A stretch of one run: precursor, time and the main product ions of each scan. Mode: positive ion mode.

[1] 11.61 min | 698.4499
MZ	Relative intensity (%)
87.0451	8
99.9283	2
184.0737	48
185.0771	3
200.1257	3
203.1319	2
287.6979	2
389.2230	1
561.5261	2
614.3843	1
627.4643	2
669.3449	1
675.4470	4
676.4480	2
676.9025	1
689.7189	1
695.8215	2
695.8951	1
695.9773	24
696.4778	19
698.4537	100

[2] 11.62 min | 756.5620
MZ	Relative intensity (%)
85.0983	5
184.0734	100
185.0762	11
190.8787	4
218.0945	3
265.2495	4
288.1841	4
309.3696	3
344.1560	3
353.2576	3
387.2595	4
460.5356	3
517.9940	4
602.5624	5
614.5467	5
615.4969	10
616.5285	5
617.5803	8
618.5944	5
619.5289	5
619.5949	19
649.4489	3
654.1580	3
658.3959	3
676.1982	3
693.9041	3
706.5422	4
711.9579	5
721.3897	4
726.9266	4
747.2668	4
753.4863	3
753.5701	3
754.5297	5
754.5721	7
756.5626	94

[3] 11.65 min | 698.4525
MZ	Relative intensity (%)
87.0442	14
88.0511	3
117.0926	2
156.1832	3
184.0752	81
185.0923	4
188.0913	2
201.1611	2
258.1603	5
262.2488	3
278.0105	2
287.2000	3
343.1827	3
358.1805	3
384.7327	3
475.0398	3
481.3385	2
561.5270	4
589.3811	2
591.3708	2
617.5065	2
618.4211	2
649.3890	2
675.4491	8
675.9546	4
676.0472	2
676.4686	6
695.4377	3
695.9741	31
696.4763	18
698.4554	100

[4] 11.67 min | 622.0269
MZ	Relative intensity (%)
118.0973	2
134.0553	3
184.0729	3
191.9612	3
229.9237	3
233.1826	4
245.2334	4
254.9682	3
262.8262	2
265.9479	3
274.9349	3
285.9589	4
287.9431	4
290.9192	4
312.2916	4
330.0239	2
393.9695	4
413.9784	3
477.9855	4
478.9864	3
495.0905	4
519.0161	2
540.0070	6
541.0115	3
547.0944	3
550.3773	3
558.0251	5
574.3804	3
580.5289	2
601.4435	2
601.5183	4
618.4196	6
618.9068	3
619.3675	17
620.3763	6
622.0284	100

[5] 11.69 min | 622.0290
MZ	Relative intensity (%)
87.0433	2
156.9952	3
185.9588	3
243.9931	2
251.9276	2
257.9817	3
269.9337	4
274.9280	2
280.9310	3
311.6759	3
331.9584	2
333.9482	2
337.1708	2
337.2679	3
353.9612	2
373.1064	2
383.2771	3
393.9857	3
413.9876	2
416.9572	3
455.9856	3
477.9873	5
516.3155	2
540.0058	2
558.0170	3
563.2311	2
577.9517	2
602.5158	3
618.4200	2
618.4783	2
618.9146	7
619.3645	16
619.4372	2
619.5114	3
620.3754	9
622.0304	100

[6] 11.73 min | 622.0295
MZ	Relative intensity (%)
133.1057	4
191.9679	4
206.9690	4
208.9150	4
243.9430	5
245.9409	5
247.9373	8
265.9113	5
266.9411	4
269.9405	7
272.9623	3
285.1062	4
287.9445	3
290.8341	5
290.9941	3
337.2809	5
350.8998	4
351.9510	4
373.9613	5
393.9775	6
413.9772	5
427.9940	4
434.9601	5
475.9918	7
478.0235	5
481.3982	4
520.0078	5
540.0145	5
557.6397	4
558.0221	4
601.5242	8
618.3796	7
618.4909	4
619.3588	8
620.3607	9
622.0305	100

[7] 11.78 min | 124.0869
MZ	Relative intensity (%)
123.0517	18
123.0926	13
123.9639	4
124.0576	13
124.0869	100

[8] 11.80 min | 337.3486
MZ	Relative intensity (%)
81.0701	6
83.0877	7
89.0615	10
95.0739	10
109.0981	5
172.9287	5
182.0234	4
205.2030	7
257.1507	7
263.8871	5
264.2198	5
267.2666	7
290.8825	6
294.9016	13
295.9006	7
298.3114	16
298.3463	10
318.3195	5
327.7534	7
335.1450	5
337.3518	100

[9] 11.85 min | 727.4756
MZ	Relative intensity (%)
86.0993	1
87.0440	11
184.0735	21
185.0896	2
200.1231	2
225.2635	2
229.1398	2
287.1844	2
361.2769	2
364.2622	1
461.3237	1
463.7287	1
533.3453	1
583.8555	1
603.5396	1
610.2734	2
667.3389	2
675.4478	1
685.4326	2
704.4781	6
704.9790	4
705.4749	2
724.3965	2
724.5195	3
724.8012	3
724.9988	15
725.0801	2
725.1606	6
725.2968	1
725.4921	19
725.8328	3
727.4752	100

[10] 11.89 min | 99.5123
MZ	Relative intensity (%)
78.9981	12
88.0056	17
97.0088	100
98.0044	17

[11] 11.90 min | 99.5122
MZ	Relative intensity (%)
76.9321	14
78.9965	26
88.0030	37
88.9994	36
97.0108	100
98.0036	29

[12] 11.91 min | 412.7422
MZ	Relative intensity (%)
82.9465	7
99.1154	7
150.9767	5
166.9879	5
167.0342	4
177.0058	4
182.9359	4
185.9458	4
191.0039	4
192.0110	5
193.0527	6
225.9932	4
227.9272	4
230.0000	4
232.0341	5
246.9602	5
256.2256	5
264.9698	11
265.1813	4
267.2695	6
271.1030	4
273.0874	7
275.0591	5
308.0161	7
331.1552	4
342.2318	4
347.0093	4
352.8468	4
358.1535	4
367.2710	4
373.0156	5
409.7214	8
410.4015	7
410.4737	100
410.7403	4
411.2337	4

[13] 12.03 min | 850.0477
MZ	Relative intensity (%)
103.0750	5
125.0018	8
135.1081	4
152.0741	5
176.9932	5
184.0685	4
190.0061	4
197.1185	4
208.9659	4
221.0676	4
227.9291	4
239.2386	4
266.9328	5
305.9826	5
316.7578	4
319.9319	4
348.9722	6
372.9836	4
451.2570	5
464.7039	4
485.2165	4
543.9634	6
544.9656	4
564.9252	5
673.0645	4
675.9837	8
695.9969	5
711.6557	4
780.5497	4
783.9545	4
806.2493	4
807.9972	100
808.9993	13
815.0585	5
833.5309	4
850.0419	27

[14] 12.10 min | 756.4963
MZ	Relative intensity (%)
87.0441	8
124.9974	2
168.0553	2
184.0739	68
185.0800	2
203.1274	3
258.1632	2
261.1700	2
337.1087	2
339.2923	3
372.1544	2
389.3078	5
390.2990	2
391.3138	2
474.2810	2
515.3223	2
571.4829	2
612.5399	2
615.5328	3
617.5904	2
619.5943	5
620.5939	2
695.4639	2
704.4695	3
733.4935	6
733.9948	6
734.4921	3
752.5638	3
753.5552	9
754.0148	24
754.5203	20
754.8900	2
756.4933	100

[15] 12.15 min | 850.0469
MZ	Relative intensity (%)
87.0462	4
184.0740	33
187.8929	5
206.0604	7
210.9227	6
211.1707	5
301.9348	5
303.9974	5
343.1903	6
399.9207	5
437.0122	5
486.0999	5
514.6815	5
543.9583	9
563.9621	14
592.7414	5
641.5236	5
649.9932	6
655.9796	5
675.7565	5
675.9997	6
707.5819	5
733.5557	5
799.1697	6
805.5356	7
807.9999	100
809.0097	13
810.0416	5
811.0069	5
828.7255	6
843.4617	5
845.0951	7
845.9678	6
846.0912	28
846.5950	24
850.0470	26

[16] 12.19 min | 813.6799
MZ	Relative intensity (%)
124.9989	3
184.0739	100
185.0764	8
186.0762	1
627.5296	1
628.5224	1
629.5456	2
641.5219	2
642.5103	2
809.5862	5
810.5126	1
810.6013	4
811.4749	1
811.6234	3
813.6810	12

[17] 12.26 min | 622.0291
MZ	Relative intensity (%)
109.0994	3
127.9893	2
171.0543	2
201.0231	2
210.0985	2
225.9287	4
235.1297	3
241.2140	2
243.9440	3
245.9395	2
246.9223	3
267.9420	4
274.9406	3
289.9487	2
290.9233	5
302.2100	3
337.2126	3
339.2894	6
351.9609	3
353.2906	3
371.0972	2
394.7754	2
475.9885	5
476.2363	3
477.9888	4
540.0045	9
570.0231	3
572.8917	3
579.8603	3
586.0349	3
615.8759	3
619.3654	23
619.4109	5
619.5136	3
620.3756	11
622.0309	100

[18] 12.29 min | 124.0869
MZ	Relative intensity (%)
115.9622	1
124.0872	100

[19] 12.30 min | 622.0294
MZ	Relative intensity (%)
87.0458	4
164.9185	3
186.9661	6
193.1534	3
216.1845	3
224.9818	3
233.1769	3
242.9343	3
245.9427	5
247.9326	8
266.8828	3
287.9461	3
289.9420	5
290.9335	3
311.9571	3
331.9526	5
335.2564	3
337.2831	6
339.2865	4
346.6956	4
351.9699	4
393.9815	5
413.9789	4
455.9872	4
476.0045	5
502.4111	4
523.1693	3
539.9990	6
573.3724	3
602.3915	3
602.5224	3
619.3671	27
619.5366	3
620.3687	18
620.4651	4
622.0261	100

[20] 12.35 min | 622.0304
MZ	Relative intensity (%)
151.1142	2
204.9745	4
229.9181	4
245.9425	3
247.9341	5
257.0232	3
281.1520	3
284.8130	3
288.9313	4
311.9456	3
329.9596	2
332.9420	2
341.2060	2
391.9756	3
393.9837	4
395.9722	3
413.9773	3
415.9664	3
434.9685	2
455.9919	2
457.9704	3
475.9845	7
477.9240	2
521.0084	3
540.0074	7
560.3658	2
570.0408	2
574.3091	2
574.3685	3
581.0845	2
582.9173	2
618.9193	2
619.3671	41
619.5193	2
620.3712	10
622.0273	100

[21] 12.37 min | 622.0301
MZ	Relative intensity (%)
97.8863	3
101.0695	4
104.1062	2
117.9613	3
123.0578	3
146.1124	3
196.9126	2
209.1613	3
223.9477	3
244.9373	4
247.9376	4
254.9266	3
268.7636	3
284.8053	5
285.9379	4
315.0089	3
330.9573	2
331.9615	2
339.2910	3
393.9644	4
396.7363	3
398.9334	4
456.0148	4
475.9868	3
477.9867	4
522.3945	2
540.0093	5
541.0053	3
618.4208	3
619.0598	3
619.1709	4
619.3676	23
619.4360	3
619.9299	3
620.3796	8
622.0262	100

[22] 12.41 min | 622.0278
MZ	Relative intensity (%)
85.0309	5
99.0825	4
107.0465	4
125.0940	4
150.9674	4
167.0321	4
168.0015	3
169.1623	6
175.1352	4
186.1256	5
186.8043	5
225.0006	5
243.9440	5
254.9190	4
267.9397	4
268.0039	5
273.1847	4
289.9398	7
293.2117	4
311.9427	5
329.9586	7
346.7934	4
371.9704	8
393.9660	5
413.9753	7
452.7343	5
456.9922	4
475.9940	6
509.4867	4
538.0003	4
540.0117	18
618.9337	4
619.3670	36
619.4249	5
620.3704	14
622.0288	100

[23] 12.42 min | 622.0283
MZ	Relative intensity (%)
135.9803	3
140.1037	3
184.0768	3
195.1614	4
206.9755	3
245.9420	5
246.8641	4
246.9205	5
247.9321	3
250.9425	4
268.9257	4
287.9434	6
289.9454	4
293.2227	3
309.9610	4
331.0071	3
335.2581	3
341.2183	3
349.9597	3
371.9603	4
379.2732	3
410.2738	4
457.9919	3
476.1521	3
539.9983	9
561.8482	4
570.4399	3
594.2266	3
605.4583	3
618.3182	3
619.3674	39
619.4525	7
619.5615	4
619.8578	4
620.3779	4
622.0288	100

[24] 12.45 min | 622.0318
MZ	Relative intensity (%)
80.9459	3
81.0360	5
87.0462	3
105.9292	3
133.9748	3
174.1085	3
218.9776	3
229.9870	3
241.0156	3
244.9213	3
248.9164	4
269.9349	3
275.1996	3
288.9422	5
290.0050	3
292.9217	3
293.1984	3
330.6634	4
331.9660	3
332.9352	3
337.2813	3
373.9667	5
394.9680	3
413.9871	3
422.7170	3
539.9988	7
559.5244	3
573.3786	4
577.3910	3
589.1430	3
618.6005	4
619.2983	6
619.3649	45
619.4868	5
620.3677	8
622.0325	100

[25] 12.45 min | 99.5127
MZ	Relative intensity (%)
88.0012	9
92.9452	10
97.0082	100
98.0069	16

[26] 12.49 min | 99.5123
MZ	Relative intensity (%)
80.4688	25
88.0031	33
97.0102	100
99.5122	37

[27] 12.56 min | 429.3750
MZ	Relative intensity (%)
93.0678	10
95.0859	9
112.9894	11
140.9882	8
151.0710	10
153.1299	11
163.1085	10
165.0890	45
168.9945	11
170.0115	10
175.0827	10
184.0637	10
185.9286	14
191.1039	21
201.9394	9
205.1268	17
217.0410	11
227.2054	13
237.0391	10
244.8436	9
253.0792	19
272.3156	12
273.2544	9
317.2506	14
339.1634	14
342.7650	12
367.3486	12
368.3797	13
371.3033	17
398.2363	12
399.2650	10
401.3468	10
414.0978	10
426.9221	12
427.3050	100
429.3761	89

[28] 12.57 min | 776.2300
MZ	Relative intensity (%)
81.0709	12
87.0422	18
146.9822	28
184.0722	100
200.1213	13
223.0621	32
225.0430	18
281.0471	17
285.0127	38
285.9991	13
297.0872	16
299.0598	23
300.0614	13
355.0648	25
356.0714	13
359.0271	24
371.0987	71
372.1040	36
385.2766	13
389.1179	14
390.3156	12
429.0931	23
445.1337	15
446.1187	26
447.1170	17
575.4975	13
597.4936	26
598.4948	14
633.5228	24
637.5616	16
638.5518	18
693.9916	14
721.4718	13
774.5372	29
774.6203	34
776.2344	14

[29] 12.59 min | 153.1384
MZ	Relative intensity (%)
146.0325	8
153.1407	100

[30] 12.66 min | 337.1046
MZ	Relative intensity (%)
82.9444	7
83.0815	9
135.0798	8
135.1119	8
169.9818	8
184.0746	12
189.0056	7
199.0266	10
211.0363	10
215.1260	7
222.8970	16
260.0678	13
290.8919	7
300.8115	5
303.9988	13
321.3161	7
325.2299	12
326.9141	8
335.1387	8
335.2209	8
335.3036	13
337.1074	100

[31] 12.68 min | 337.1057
MZ	Relative intensity (%)
81.0674	5
97.1030	10
111.0786	8
179.1807	9
190.9105	7
196.0846	8
227.2208	10
233.1116	11
251.0740	11
264.2486	12
272.8467	9
290.1744	10
291.2305	9
295.8531	9
300.8068	7
319.2430	8
321.3270	8
335.2195	8
337.1057	100

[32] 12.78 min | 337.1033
MZ	Relative intensity (%)
124.1087	6
134.9845	6
147.1135	5
151.0063	4
151.0999	6
152.1025	11
154.9995	6
234.0648	7
245.0937	6
252.0516	6
254.0136	6
300.8093	8
321.1811	8
325.0970	10
335.2178	5
335.3053	5
337.1026	100

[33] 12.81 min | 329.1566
MZ	Relative intensity (%)
90.9774	11
117.9606	11
137.1324	10
149.0551	15
162.9054	26
163.9053	10
171.9830	14
180.9217	9
182.9151	14
194.8689	9
201.9673	10
221.9150	14
230.8933	34
232.8667	26
235.8889	11
238.8636	12
244.8843	18
245.0812	11
248.8603	9
251.9026	17
252.9908	12
253.9059	12
258.8814	10
261.0641	16
263.8690	17
263.8966	19
281.0732	9
281.8622	13
281.9011	20
283.1458	10
283.2878	14
286.9057	20
288.8259	16
327.1867	19
327.2477	11
329.1577	100

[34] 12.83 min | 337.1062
MZ	Relative intensity (%)
85.0985	11
139.0355	10
143.0160	6
147.0811	6
165.8907	13
184.8928	10
190.9000	9
210.0465	11
224.1713	8
250.1854	14
251.9081	11
260.8595	11
265.1746	15
265.8969	9
271.0268	10
288.8829	9
290.9770	10
334.0289	8
334.0577	7
335.2375	10
335.3481	11
337.1058	100

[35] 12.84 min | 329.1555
MZ	Relative intensity (%)
82.9453	11
85.0645	7
90.9773	11
102.0560	10
115.9612	9
118.9686	14
139.9984	7
151.1469	10
162.8869	10
162.9037	8
210.8885	10
210.9503	7
220.8577	10
230.8972	7
233.8910	11
237.8966	7
239.8747	10
245.8807	40
253.2228	10
253.9062	17
257.8846	10
258.8768	10
262.8989	10
263.8909	14
264.8850	17
266.2122	7
280.8995	15
281.9029	19
282.9062	25
285.9176	8
286.0914	9
286.9059	12
288.9671	12
327.2007	15
327.3426	9
329.1564	100

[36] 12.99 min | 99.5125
MZ	Relative intensity (%)
97.0092	100
98.0077	19

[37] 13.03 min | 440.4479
MZ	Relative intensity (%)
87.0422	4
112.9991	5
113.9864	3
115.9646	3
133.9741	2
182.9343	2
197.1918	3
198.1878	3
202.7811	3
209.0689	3
210.9033	2
226.2506	22
227.2541	5
241.2187	4
244.2316	3
244.2644	64
245.2679	7
254.2863	3
266.2890	2
267.2750	3
270.8946	3
302.0198	2
325.2153	3
334.0060	2
376.9543	2
390.2278	5
392.8772	2
397.4360	2
401.2492	2
404.7065	2
420.3793	2
422.4256	4
431.8024	3
438.2860	4
438.4313	4
440.4500	100

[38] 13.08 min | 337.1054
MZ	Relative intensity (%)
80.9425	4
97.1010	6
111.1077	8
133.0997	5
157.1225	8
158.9416	7
165.0508	4
170.1583	5
179.0956	5
197.1302	5
219.0571	10
247.1450	5
263.9165	5
266.1027	4
288.1211	5
317.9493	8
335.1284	6
335.1580	10
337.1069	100

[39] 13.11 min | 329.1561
MZ	Relative intensity (%)
116.9730	7
118.9655	9
145.1042	14
148.0440	6
180.9120	5
194.8477	8
199.0294	9
204.8667	10
210.9833	7
211.8842	8
213.8842	8
215.1790	7
221.8718	7
227.0874	11
227.8804	6
232.8658	7
235.9021	13
237.8930	6
241.9036	8
245.8781	8
246.8786	9
253.9078	8
259.8763	5
263.8460	5
263.8936	13
265.8795	11
283.1555	12
286.3123	9
286.9057	9
287.1550	7
309.3358	10
326.9822	7
327.2540	11
329.1548	100

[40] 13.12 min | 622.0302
MZ	Relative intensity (%)
117.0910	9
168.9768	5
221.9353	4
228.8917	4
240.8283	4
245.9335	9
247.9287	4
247.9797	4
266.9216	3
286.8613	4
331.2229	3
331.9576	5
342.7402	5
353.2594	3
372.9570	3
391.9742	3
393.9664	7
400.2625	3
413.9720	4
416.9665	5
447.3066	3
455.9870	5
458.0002	3
462.1526	4
475.9995	5
476.4840	4
540.0122	4
541.0141	6
573.3548	5
574.3749	3
609.4365	3
619.2032	4
619.3652	29
620.2960	4
620.3784	14
622.0321	100

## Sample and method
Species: Mus musculus
MS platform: maXis
Treatment: Streptococcus with saline
Material: small intestine
Study: CalTech murine model autism study
Tags: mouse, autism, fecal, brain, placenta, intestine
